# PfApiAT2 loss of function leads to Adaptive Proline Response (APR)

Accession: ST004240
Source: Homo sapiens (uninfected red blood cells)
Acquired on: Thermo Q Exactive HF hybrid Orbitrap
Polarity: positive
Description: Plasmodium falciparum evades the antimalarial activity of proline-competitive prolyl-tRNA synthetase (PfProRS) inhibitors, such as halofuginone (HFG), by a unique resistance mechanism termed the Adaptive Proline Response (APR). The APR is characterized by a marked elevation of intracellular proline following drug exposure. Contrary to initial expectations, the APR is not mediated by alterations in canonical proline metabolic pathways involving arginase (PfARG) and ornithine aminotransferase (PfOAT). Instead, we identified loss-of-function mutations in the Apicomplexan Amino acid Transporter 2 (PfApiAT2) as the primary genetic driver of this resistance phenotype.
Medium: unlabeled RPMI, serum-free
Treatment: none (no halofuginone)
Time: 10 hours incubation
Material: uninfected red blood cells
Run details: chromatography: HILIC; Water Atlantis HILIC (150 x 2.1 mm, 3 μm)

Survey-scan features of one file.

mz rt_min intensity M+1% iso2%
571.428 5.73 3.7e6 69 -
788.542 5.73 3.2e6 41 28
186.230 5.73 2.1e6 - -
334.310 5.75 2.2e8 - -
186.222 5.76 3.1e8 13 -
124.087 5.77 2.6e6 10 -
188.228 5.77 2.2e6 - -
407.412 5.78 5.2e6 28 34
368.424 5.78 2.3e6 28 -
130.159 5.79 2.3e6 - -
615.179 5.79 2.8e6 - -
284.331 5.83 5.9e7 21 -
358.367 5.83 5.4e6 24 3
316.320 5.83 2.2e6 20 -
258.279 5.87 6.0e6 17 -
593.442 5.87 3.4e6 64 -
202.216 5.88 8.3e6 14 -
144.982 5.89 1.1e7 - -
124.087 5.90 3.2e6 - -
288.289 5.90 1.0e7 - -
146.980 5.90 5.5e6 6 -
388.253 5.90 4.2e6 17 3
289.263 5.90 3.4e6 20 -
393.209 5.91 2.5e6 15 3
186.221 5.93 3.3e8 13 1
74.096 5.93 2.2e6 - -
407.412 5.94 4.0e6 - -
214.253 5.95 3.1e7 15 -
230.247 5.95 4.8e6 16 -
131.162 5.95 3.0e6 - -
615.454 6.01 3.2e6 72 -
530.287 6.01 4.6e6 32 6
74.096 6.04 2.5e6 - -
131.162 6.07 1.9e7 3 -
130.159 6.07 2.1e8 0 -
228.268 6.10 5.3e6 16 2
74.096 6.11 2.5e6 - -
258.279 6.12 5.5e6 - -
637.467 6.12 3.2e6 75 -
144.982 6.14 1.5e7 5 45
74.096 6.14 2.7e6 - -
126.022 6.17 3.9e6 - -
131.162 6.19 2.3e6 - -
126.022 6.19 6.5e6 - -
432.280 6.19 2.9e6 21 -
369.383 6.19 2.9e6 - -
74.096 6.20 2.2e6 - -
126.022 6.21 6.3e6 - -
659.480 6.24 2.3e6 76 -
158.027 6.25 5.3e6 - -
74.096 6.41 3.3e6 - -
307.274 6.41 3.8e6 21 -
124.087 6.43 5.7e6 - -
158.027 6.44 5.1e6 - -
101.071 6.48 2.1e6 - -
74.096 6.49 3.6e6 5 -
124.087 6.51 6.9e6 - -
74.096 6.51 3.6e6 - -
158.027 6.52 4.6e6 - -
101.071 6.52 2.4e6 - -
74.096 6.55 3.5e6 - -
766.572 6.58 8.9e6 49 -
173.114 6.59 2.0e6 - -
158.027 6.59 4.4e6 - -
794.604 6.60 4.8e6 53 -
114.066 6.61 8.3e7 4 -
796.618 6.61 3.3e6 45 15
115.070 6.62 3.3e6 2 -
782.568 6.63 7.4e7 48 -
86.951 6.63 3.4e6 - -
205.097 6.64 6.0e6 11 -
789.617 6.65 1.5e7 28 -
768.588 6.65 9.1e6 46 19
744.589 6.65 7.8e6 41 -
742.573 6.65 7.0e6 48 -
188.070 6.65 5.7e6 11 -
780.552 6.65 5.3e6 42 -
448.341 6.65 2.4e6 30 -
788.612 6.66 3.6e7 - -
786.598 6.66 9.4e7 46 -
87.399 6.66 4.1e6 - -
784.582 6.67 4.6e7 47 -
428.373 6.67 8.2e6 29 4
84.507 6.67 2.0e6 - -
84.284 6.68 3.1e6 - -
426.357 6.69 1.9e7 28 -
772.582 6.69 3.5e6 49 -
774.597 6.69 2.2e6 47 12
760.581 6.71 1.1e8 40 12
84.508 6.71 4.6e6 - -
84.284 6.71 9.4e6 - -
84.283 6.71 3.3e6 - -
758.567 6.72 2.0e8 48 -
84.396 6.72 4.4e6 - -
756.551 6.74 4.1e6 49 -
424.341 6.74 1.3e7 26 -
746.604 6.74 5.5e6 48 -
744.589 6.74 3.2e6 46 -
744.552 6.74 2.3e6 47 -
732.552 6.75 6.1e6 42 -
734.568 6.76 5.0e7 44 11
730.537 6.76 3.4e6 45 -
74.096 6.76 2.8e6 - -
81.617 6.76 2.3e6 - -
793.616 6.76 2.2e6 48 13
400.341 6.77 1.8e7 26 4
124.087 6.77 3.8e6 - -
720.588 6.78 3.4e6 46 12
706.537 6.79 3.7e6 39 10
74.096 6.83 5.6e6 - -
124.087 6.83 5.0e6 - -
74.096 6.84 5.9e6 - -
128.131 6.84 5.3e6 - -
120.081 6.84 2.4e6 11 -
260.106 6.85 9.1e6 10 4
120.081 6.86 2.9e6 9 -
174.136 6.87 2.8e7 8 -
128.131 6.87 8.7e6 8 -
74.096 6.87 6.7e6 - -
166.086 6.87 6.2e6 9 1
173.130 6.87 2.7e6 - -
158.027 6.88 4.3e6 - -
101.071 6.89 3.3e6 - -
74.096 6.90 7.6e6 - -
146.165 6.90 6.0e6 - -
158.027 6.90 4.1e6 - -
372.310 6.90 2.9e6 22 3
186.221 6.94 7.0e7 13 -
138.127 6.94 1.5e7 10 1
74.096 6.94 8.6e6 - -
146.165 6.94 8.6e6 - -
130.159 6.94 6.4e6 1 -
203.223 6.94 4.7e6 - -
284.331 6.94 2.9e6 19 -
335.313 6.94 2.7e6 11 -
202.216 6.94 2.0e6 - -
74.096 6.95 8.2e6 - -
182.081 6.96 5.4e6 - -
147.076 6.97 3.9e6 6 -
158.027 6.98 4.5e6 - -
275.110 6.99 2.3e6 - -
292.132 7.01 1.5e7 12 4
158.027 7.03 4.5e6 - -
246.090 7.04 5.5e6 9 5
90.408 7.08 3.1e6 - -
184.073 7.08 3.1e6 - -
799.667 7.10 2.7e6 - -
785.651 7.10 1.1e7 50 -
90.408 7.11 2.2e6 - -
86.096 7.12 4.1e6 7 -
132.102 7.12 1.2e7 6 1
787.666 7.12 1.0e7 48 -
74.096 7.13 1.1e7 - -
146.165 7.15 4.2e6 - -
74.096 7.15 2.1e7 5 -
759.635 7.15 2.5e6 49 -
165.113 7.16 2.8e6 - -
146.165 7.17 5.1e6 - -
757.620 7.17 2.8e6 48 -
158.027 7.17 4.9e6 - -
74.096 7.18 4.2e7 6 -
146.165 7.19 4.7e6 8 -
130.159 7.19 3.7e6 - -
203.223 7.19 2.8e6 10 -
74.096 7.19 5.6e7 0 -
75.100 7.19 2.5e6 2 -
150.058 7.20 3.0e6 6 5
165.113 7.20 3.7e6 9 -
74.096 7.21 4.7e7 5 -
165.113 7.22 3.6e6 - -
74.096 7.22 5.2e7 4 -
86.096 7.22 3.6e6 - -
132.088 7.22 2.0e6 3 -
731.605 7.23 1.2e7 46 11
753.586 7.23 2.3e6 43 11
74.096 7.23 3.5e7 4 -
729.589 7.23 6.5e6 44 -
706.589 7.24 3.1e6 24 4
132.102 7.24 1.1e7 0 -
86.096 7.24 5.4e6 6 -
158.027 7.26 4.2e6 - -
717.589 7.27 2.5e6 48 9
703.573 7.30 1.1e8 44 10
78.174 7.30 5.2e6 - -
90.977 7.30 3.2e6 - -
78.172 7.30 2.3e6 - -
78.285 7.30 2.2e6 - -
725.555 7.31 2.7e7 42 10
701.558 7.31 7.7e6 - -
184.073 7.31 4.4e6 5 -
158.964 7.31 5.6e6 - -
793.542 7.32 6.2e6 45 13
702.561 7.32 3.2e6 - -
689.557 7.34 2.7e6 41 12
723.539 7.34 2.9e6 50 -
104.107 7.35 2.0e6 - -
247.144 7.35 2.3e7 14 1
188.070 7.35 3.9e6 13 -
711.539 7.35 2.5e6 36 9
269.125 7.37 3.7e7 16 1
337.113 7.37 3.1e6 17 -
515.262 7.38 2.9e6 30 6
697.524 7.38 2.4e6 42 14
236.071 7.38 5.8e6 14 -
634.875 7.39 1.2e7 12 4
770.849 7.39 8.6e6 14 5
736.856 7.39 2.1e6 - -
430.913 7.39 4.3e7 - -
566.888 7.39 1.7e7 - -
702.862 7.39 1.0e7 13 -
363.929 7.39 2.2e6 - -
226.951 7.41 2.8e8 3 1
90.977 7.41 1.4e8 1 -
158.964 7.41 9.7e7 - -
362.925 7.41 4.0e7 - -
498.901 7.41 2.2e7 - -
294.938 7.41 1.2e7 - -
431.916 7.41 3.1e6 41 -
159.967 7.43 2.1e6 - -
102.128 7.45 3.7e6 - -
102.128 7.49 4.2e7 - -
158.027 7.49 4.4e6 - -
102.128 7.51 4.9e7 7 -
165.113 7.51 3.6e6 - -
158.027 7.51 4.1e6 - -
74.096 7.52 5.0e6 - -
103.131 7.52 2.8e6 - -
126.137 7.54 4.3e6 - -
162.050 7.56 4.1e6 5 -
74.096 7.57 5.4e6 - -
118.086 7.57 5.0e6 5 -
72.081 7.57 3.8e6 5 -
126.137 7.57 1.1e7 6 1
170.100 7.57 6.9e6 5 1
306.075 7.57 2.2e6 8 2
80.131 7.58 5.4e6 4 -
72.081 7.58 2.8e6 - -
165.113 7.61 4.1e6 10 -
164.930 7.61 5.7e6 - -
158.027 7.61 5.2e6 - -
186.221 7.62 5.6e7 13 -
74.096 7.62 5.6e6 5 -
130.159 7.62 4.9e6 8 -
104.107 7.62 2.2e6 6 -
142.948 7.62 6.9e6 - -
74.096 7.64 5.3e6 4 -
118.123 7.65 2.2e6 7 -
180.904 7.66 3.4e6 - -
158.922 7.66 2.2e6 - -
158.027 7.66 4.1e6 - -
258.899 7.67 2.3e6 - -
196.878 7.67 5.1e6 - -
174.896 7.69 5.4e6 - -
190.912 7.69 3.4e6 3 -
212.852 7.70 1.2e7 - -
274.873 7.70 1.0e7 4 20
214.850 7.70 2.8e6 - -
442.795 7.70 2.4e6 7 36
526.757 7.70 2.2e6 - -
542.731 7.72 9.4e6 7 48
626.691 7.72 2.1e6 10 57
122.925 7.73 1.2e8 1 15
206.886 7.73 6.0e7 2 22
290.847 7.73 5.8e7 3 29
458.769 7.73 9.0e6 6 39
374.808 7.73 3.9e6 5 -
252.045 7.73 2.9e6 - -
104.107 7.75 1.2e7 5 -
562.326 7.75 9.6e6 27 -
524.371 7.75 4.3e6 - -
74.096 7.83 4.1e6 - -
104.107 7.87 1.1e7 6 -
496.339 7.87 2.4e7 27 4
534.295 7.87 1.7e7 27 7
104.107 7.88 1.0e7 7 -
74.096 7.88 4.4e6 4 -
518.321 7.88 2.1e6 31 -
222.046 7.90 3.6e6 8 8
184.090 7.91 1.6e7 8 4
74.096 7.91 4.5e6 5 -
200.085 7.91 4.2e6 13 4
246.170 7.91 2.2e6 13 -
90.055 7.93 4.5e6 - -
74.096 7.93 4.4e6 - -
74.096 7.94 4.1e6 - -
90.055 7.95 6.5e6 - -
165.967 7.95 5.4e6 3 14
149.993 7.95 2.3e6 3 7
84.911 7.96 2.9e6 - -
84.911 7.97 3.1e6 - -
308.090 8.00 1.6e7 12 5
334.310 8.00 7.7e6 - -
330.072 8.00 3.2e6 10 5
346.046 8.00 2.6e6 11 10
74.096 8.01 4.8e6 - -
90.091 8.02 2.3e6 4 -
74.096 8.03 4.5e6 - -
132.065 8.04 2.7e6 5 -
74.096 8.05 4.1e6 - -
239.106 8.06 3.7e7 8 4
277.061 8.06 1.2e7 8 8
315.017 8.06 9.6e6 9 18
261.087 8.06 7.3e6 8 4
299.043 8.06 5.4e6 8 9
74.096 8.09 4.5e6 - -
133.061 8.09 2.6e6 - -
146.081 8.11 4.3e6 7 -
130.159 8.13 5.6e6 - -
74.096 8.13 4.9e6 5 -
232.154 8.15 5.6e6 11 -
158.027 8.15 5.4e6 - -
116.071 8.17 4.0e6 - -
222.988 8.17 3.0e6 5 16
158.027 8.18 4.8e6 - -
207.014 8.19 3.7e6 7 7
147.076 8.19 2.4e7 6 1
130.050 8.19 1.9e7 - -
116.071 8.19 1.4e7 - -
169.058 8.19 5.1e6 6 -
76.076 8.19 4.4e6 - -
191.040 8.19 2.6e6 - -
185.032 8.19 2.5e6 5 9
74.096 8.21 4.4e6 - -
76.076 8.21 1.1e7 - -
158.027 8.21 5.1e6 - -
70.065 8.21 3.5e6 - -
117.074 8.22 3.1e6 - -
70.065 8.23 8.2e6 - -
116.071 8.24 9.6e7 - -
76.076 8.24 1.4e7 3 -
70.065 8.24 9.0e6 6 -
116.071 8.25 1.3e8 6 -
70.065 8.25 1.1e7 5 -
74.096 8.25 4.0e6 - -
160.034 8.26 4.5e6 6 -
76.076 8.26 5.3e6 - -
203.139 8.29 4.9e7 10 -
247.166 8.32 2.8e8 13 1
124.087 8.32 6.2e7 6 -
186.112 8.32 1.6e7 9 -
248.163 8.32 5.2e6 12 -
206.140 8.32 2.7e6 - -
104.107 8.33 2.2e7 - -
104.107 8.34 4.9e7 - -
74.096 8.35 6.2e6 - -
158.027 8.36 6.2e6 - -
104.107 8.38 2.3e8 3 -
230.095 8.38 4.0e6 - -
137.071 8.38 2.0e6 8 -
190.107 8.39 3.0e6 9 -
74.096 8.41 5.0e6 - -
104.107 8.43 5.8e8 6 -
105.104 8.43 2.3e6 6 -
136.048 8.43 5.4e6 - -
133.080 8.45 1.6e7 - -
90.055 8.45 5.1e6 4 -
74.096 8.45 5.0e6 - -
132.077 8.46 3.8e8 0 -
218.138 8.46 5.2e7 11 1
154.058 8.46 1.9e7 - -
170.032 8.46 1.5e7 6 -
285.128 8.46 7.8e6 9 -
263.146 8.46 6.1e6 - -
133.074 8.46 3.9e6 - -
114.066 8.46 2.2e6 - -
136.048 8.47 7.4e6 4 -
74.096 8.47 5.8e6 6 -
133.080 8.47 1.6e7 2 -
130.159 8.49 4.4e6 - -
176.103 8.50 2.8e6 8 -
159.076 8.50 2.3e6 - -
160.133 8.51 1.4e8 9 -
74.096 8.51 7.7e6 - -
219.145 8.56 2.6e6 - -
160.097 8.57 3.5e7 7 1
198.053 8.57 5.6e6 6 7
132.077 8.62 2.3e6 - -
74.096 8.64 8.9e6 - -
124.087 8.65 2.7e6 - -
74.096 8.67 8.7e6 - -
172.133 8.70 2.9e6 - -
124.087 8.70 2.8e6 - -
262.128 8.70 1.3e7 11 1
74.096 8.70 8.8e6 - -
130.159 8.70 7.5e6 9 -
144.982 8.71 2.3e6 - -
110.009 8.73 1.4e7 13 16
202.144 8.74 2.5e6 - -
151.035 8.74 2.4e7 4 14
152.036 8.74 2.9e6 9 -
169.046 8.74 2.5e6 4 13
124.087 8.74 2.4e6 - -
241.999 8.74 2.3e6 25 29
128.019 8.75 1.4e7 12 15
129.066 8.75 4.7e6 6 -
104.107 8.75 2.1e6 - -
172.133 8.77 1.7e7 9 -
176.128 8.77 8.9e6 9 -
74.096 8.77 8.2e6 - -
130.086 8.77 3.5e6 9 -
